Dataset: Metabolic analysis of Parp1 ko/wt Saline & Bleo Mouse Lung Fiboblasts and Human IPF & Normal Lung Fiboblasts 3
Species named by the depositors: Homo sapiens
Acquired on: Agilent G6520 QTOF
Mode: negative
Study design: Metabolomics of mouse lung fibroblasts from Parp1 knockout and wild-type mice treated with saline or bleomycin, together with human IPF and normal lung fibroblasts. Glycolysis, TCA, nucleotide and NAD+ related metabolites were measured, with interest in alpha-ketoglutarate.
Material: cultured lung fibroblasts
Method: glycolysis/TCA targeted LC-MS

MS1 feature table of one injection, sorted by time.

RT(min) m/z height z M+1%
23.22 229.010 1.0e3 - -
23.24 306.852 1.0e3 - -
23.29 306.073 1.1e3 - -
23.32 310.894 8.0e2 - -
23.35 249.035 2.2e3 - -
23.39 959.984 1.3e3 - -
23.40 234.921 1.4e3 - -
23.47 325.014 8.6e2 - -
23.49 258.920 2.0e3 - -
23.50 270.932 1.7e3 - -
23.50 248.885 1.2e3 - -
23.52 785.973 3.3e3 - -
23.52 959.999 2.9e3 - -
23.54 246.889 2.4e3 - -
23.54 896.015 1.3e3 - -
23.54 284.846 1.1e3 - -
23.55 984.006 1.1e3 - -
23.62 755.981 8.4e2 - -
23.64 119.134 1.1e3 - -
23.65 285.099 1.4e3 - -
23.65 336.896 1.3e3 - -
23.65 284.844 8.0e2 - -
23.67 984.017 9.4e2 - -
23.67 306.851 9.1e2 - -
23.72 114.925 8.0e2 - -
23.74 312.906 1.2e3 - -
23.77 170.907 8.6e2 - -
23.79 234.923 9.8e2 - -
23.80 246.888 1.9e3 - -
23.80 152.938 1.2e3 - -
23.84 306.074 1.3e3 - -
23.84 983.999 9.6e2 - -
23.84 332.912 8.3e2 - -
23.87 230.916 9.2e2 - -
23.92 192.903 1.3e3 - -
23.92 1063.011 8.1e2 - -
23.94 249.036 2.1e3 - -
23.94 312.905 1.5e3 - -
23.95 306.855 1.0e3 - -
24.02 229.011 9.5e2 - -
24.07 116.970 1.1e3 - -
24.07 299.005 8.2e2 - -
24.10 248.883 1.4e3 - -
24.10 274.051 7.9e2 - -
24.14 857.974 9.6e2 - -
24.15 285.099 1.0e3 - -
24.15 209.934 8.2e2 - -
24.17 292.890 1.2e3 - -
24.22 119.135 1.2e3 - -
24.22 193.052 9.3e2 - -
24.24 330.912 1.9e3 - -
24.24 192.901 1.5e3 - -
24.24 229.010 8.6e2 - -
24.30 192.954 1.2e3 - -
24.30 193.055 8.3e2 - -
24.34 234.924 9.0e2 - -
24.35 248.971 1.3e3 - -
24.37 176.983 1.1e3 - -
24.40 261.055 1.1e3 - -
24.40 170.908 8.4e2 - -
24.40 325.015 8.0e2 - -
24.42 119.134 1.1e3 - -
24.45 288.907 1.1e3 - -
24.45 234.921 1.1e3 - -
24.45 332.912 8.1e2 - -
24.49 191.018 1.2e3 - -
24.50 233.923 1.2e3 - -
24.50 306.075 1.1e3 - -
24.50 241.213 8.7e2 - -
24.54 285.096 1.0e3 - -
24.54 257.925 9.3e2 - -
24.55 332.917 8.4e2 - -
24.57 312.906 1.4e3 - -
24.59 292.889 1.1e3 - -
24.60 248.975 1.6e3 - -
24.62 285.098 1.2e3 - -
24.62 270.882 1.1e3 - -
24.64 92.927 8.5e2 - -
24.67 299.003 8.4e2 - -
24.69 246.890 2.0e3 - -
24.72 248.883 1.2e3 - -
24.75 194.940 8.9e2 - -
24.75 229.011 8.2e2 - -
24.79 288.907 1.3e3 - -
24.80 959.997 3.3e3 1 20
24.80 785.977 2.8e3 - -
24.80 241.217 1.1e3 - -
24.82 174.954 2.7e3 - -
24.82 331.914 7.8e2 - -
24.84 192.957 1.2e3 - -
24.85 270.934 1.2e3 - -
24.87 332.912 8.2e2 - -
24.89 984.006 1.3e3 - -
24.92 306.072 1.1e3 - -
24.92 230.915 9.5e2 - -
24.92 234.919 9.1e2 - -
24.94 192.955 1.3e3 - -
24.95 270.880 1.1e3 - -
24.95 110.898 8.6e2 - -
24.97 168.912 8.8e2 - -
24.97 306.854 8.7e2 - -
25.00 234.923 1.3e3 - -
25.04 248.972 1.0e3 - -
25.05 156.945 1.1e3 - -
25.09 332.916 1.1e3 - -
25.15 119.135 1.0e3 - -
25.17 292.891 1.3e3 - -
25.19 256.238 1.1e3 - -
25.19 306.854 9.5e2 - -
25.20 108.901 8.1e2 - -
25.20 1005.970 8.0e2 - -
25.22 1010.023 8.1e2 - -
25.24 330.912 1.9e3 1 28
25.24 285.099 1.1e3 - -
25.25 248.880 1.1e3 - -
25.25 1010.015 7.9e2 - -
25.27 1062.017 3.1e3 - -
25.27 881.023 3.1e3 - -
25.27 968.001 1.4e3 - -
25.27 984.004 1.3e3 - -
25.27 270.877 9.6e2 - -
25.30 233.923 1.3e3 - -
25.30 857.973 8.8e2 - -
25.34 257.923 9.9e2 - -
25.34 306.855 9.7e2 - -
25.35 152.940 1.2e3 - -
25.37 256.235 1.1e3 - -
25.37 192.954 1.0e3 - -
25.45 191.017 9.3e2 - -
25.45 194.941 9.0e2 - -
25.45 248.970 8.4e2 - -
25.54 270.881 1.1e3 - -
25.55 257.926 8.8e2 - -
25.60 314.906 7.9e2 - -
25.60 194.939 7.8e2 - -
25.62 119.135 1.2e3 - -
25.62 191.019 1.1e3 - -
25.62 229.011 8.0e2 - -
25.62 214.917 7.9e2 - -
25.64 306.077 9.7e2 - -
25.65 176.042 8.5e2 - -
25.67 192.956 1.3e3 - -
25.67 176.984 1.0e3 - -
25.69 256.238 9.1e2 - -
25.72 288.908 1.3e3 - -
25.72 248.883 8.7e2 - -
25.75 281.245 7.8e2 - -
25.77 270.878 9.6e2 - -
25.79 1010.023 9.8e2 - -
25.80 246.889 1.6e3 - -
25.80 959.997 1.3e3 - -
25.82 208.070 9.3e2 - -
25.82 285.098 9.0e2 - -
25.84 248.971 1.3e3 - -
25.85 192.902 1.0e3 - -
25.87 286.910 2.6e3 - -
25.87 330.913 1.8e3 - -
25.87 155.946 1.4e3 - -
25.87 116.969 9.7e2 - -
25.87 152.940 7.8e2 - -
25.89 210.926 3.6e3 - -
25.92 288.905 1.2e3 - -
25.92 257.922 1.0e3 - -
25.95 330.915 2.0e3 1 25
25.95 230.915 8.7e2 - -
25.97 116.966 8.5e2 - -
26.02 336.897 1.6e3 - -
26.02 176.983 9.4e2 - -
26.02 223.019 8.2e2 - -
26.04 192.957 1.2e3 - -
26.05 259.022 8.2e2 - -
26.05 114.925 7.8e2 - -
26.09 281.247 8.8e2 - -
26.09 259.920 8.5e2 - -
26.10 286.910 2.7e3 - -
26.10 249.036 2.0e3 - -
26.10 116.967 9.5e2 - -
26.10 209.933 8.1e2 - -
26.10 276.932 7.9e2 - -
26.12 258.920 3.6e3 - -
26.12 174.953 2.8e3 - -
26.12 314.906 9.4e2 - -
26.12 209.936 9.2e2 - -
26.17 156.945 1.1e3 - -
26.22 234.921 1.2e3 - -
26.24 259.924 7.9e2 - -
26.25 248.042 8.3e2 - -
26.25 176.984 7.9e2 - -
26.27 288.910 1.3e3 - -
26.29 312.907 1.7e3 - -
26.29 233.924 1.1e3 - -
26.30 193.053 1.2e3 - -
26.37 332.914 1.1e3 - -
26.37 306.073 1.0e3 - -
26.39 1063.020 9.6e2 - -
26.39 116.969 8.3e2 - -
26.42 128.034 7.9e2 - -
26.45 256.233 8.8e2 - -
26.45 176.980 8.5e2 - -
26.47 194.940 8.2e2 - -
